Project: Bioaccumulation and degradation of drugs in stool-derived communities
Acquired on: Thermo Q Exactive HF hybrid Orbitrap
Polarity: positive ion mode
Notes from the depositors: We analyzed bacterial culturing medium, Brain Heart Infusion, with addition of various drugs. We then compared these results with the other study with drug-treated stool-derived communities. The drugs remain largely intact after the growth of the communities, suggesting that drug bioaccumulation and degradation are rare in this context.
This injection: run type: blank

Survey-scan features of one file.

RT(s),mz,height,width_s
57,264.8731,6.6e4,4
57,156.1019,6.3e4,5
57,332.8603,6.2e4,4
57,153.0911,5.1e4,2
57,124.0924,4.9e4,2
58,152.1071,1.2e5,10
58,182.9695,1.0e5,12
58,228.2324,8.5e4,2
58,90.0570,6.6e4,6
58,397.7930,5.5e4,3
58,150.1277,5.4e4,5
58,160.9644,4.4e5,61
58,99.0139,1.7e5,4
58,178.9749,1.3e5,12
58,199.9956,1.0e5,26
58,199.1078,8.4e4,29
58,185.0922,8.4e4,4
58,102.1239,8.3e4,14
58,394.3529,7.5e4,7
58,333.9308,7.2e4,5
58,322.8831,7.0e4,9
58,139.0866,7.0e4,14
58,226.1802,6.7e4,6
58,177.1486,5.0e4,3
58,287.9803,4.9e4,3
58,314.8497,1.1e5,21
58,200.1919,6.3e4,10
58,98.9713,4.5e4,4
59,154.0863,8.8e4,9
59,157.1335,6.4e4,7
59,153.1023,6.0e4,4
59,110.5221,3.0e5,17
59,214.1481,9.2e4,6
59,182.2933,5.7e4,6
59,393.2196,5.2e4,5
60,255.0062,1.7e5,5
60,237.1696,1.3e5,30
60,184.9892,1.2e5,4
60,196.2192,8.8e4,19
60,190.1226,8.5e4,2
60,420.3185,7.3e4,18
60,145.1223,6.7e4,5
60,126.0914,5.7e4,3
60,385.9252,5.2e4,3
60,361.9085,5.1e4,3
60,196.1836,5.0e4,6
60,142.9591,1.9e5,6
60,220.1696,1.1e5,12
60,95.0607,8.6e4,16
60,536.1652,7.5e4,13
60,99.0808,6.5e4,4
60,167.1067,6.2e4,3
60,159.1573,6.1e4,2
60,118.0685,5.2e4,3
60,112.9562,4.9e4,7
60,108.0447,9.5e4,85
60,304.9163,9.0e4,19
60,136.1122,8.4e4,28
60,81.0452,8.4e4,4
60,345.8477,7.8e4,9
60,279.9000,4.6e4,4
61,214.0705,8.2e4,5
61,196.1525,5.8e4,4
61,272.1504,5.0e4,3
61,203.1390,4.3e4,3
61,232.0267,7.8e4,9
62,181.1223,7.8e4,7
62,319.8886,7.6e4,12
62,246.2428,6.2e4,3
62,109.0226,2.6e5,20
62,155.1179,7.1e4,6
62,195.0879,6.1e4,5
62,68.9942,5.7e4,7
63,139.0503,1.1e5,6
63,77.9993,9.2e4,7
63,158.0964,7.3e4,3
63,155.9932,5.5e4,3
63,98.9618,4.9e4,4
63,163.9649,4.9e4,5
63,337.1210,4.5e4,2
63,320.8840,2.5e5,35
63,77.0394,1.3e5,5
63,263.0577,1.1e5,9
63,358.9622,9.9e4,9
63,205.0172,9.4e4,17
63,318.8866,6.1e5,59
63,125.1074,2.3e5,25
63,196.1802,1.4e5,6
63,183.0322,1.4e5,5
63,228.2323,9.7e4,17
64,183.0010,9.7e4,6
64,168.1383,7.6e4,4
64,224.9883,7.1e4,7
64,230.2479,6.3e4,5
64,132.0740,6.2e4,4
64,108.0739,5.8e4,3
64,213.1597,5.6e4,2
64,103.1314,7.6e5,27
64,99.0140,1.2e5,9
64,102.1090,7.8e4,20
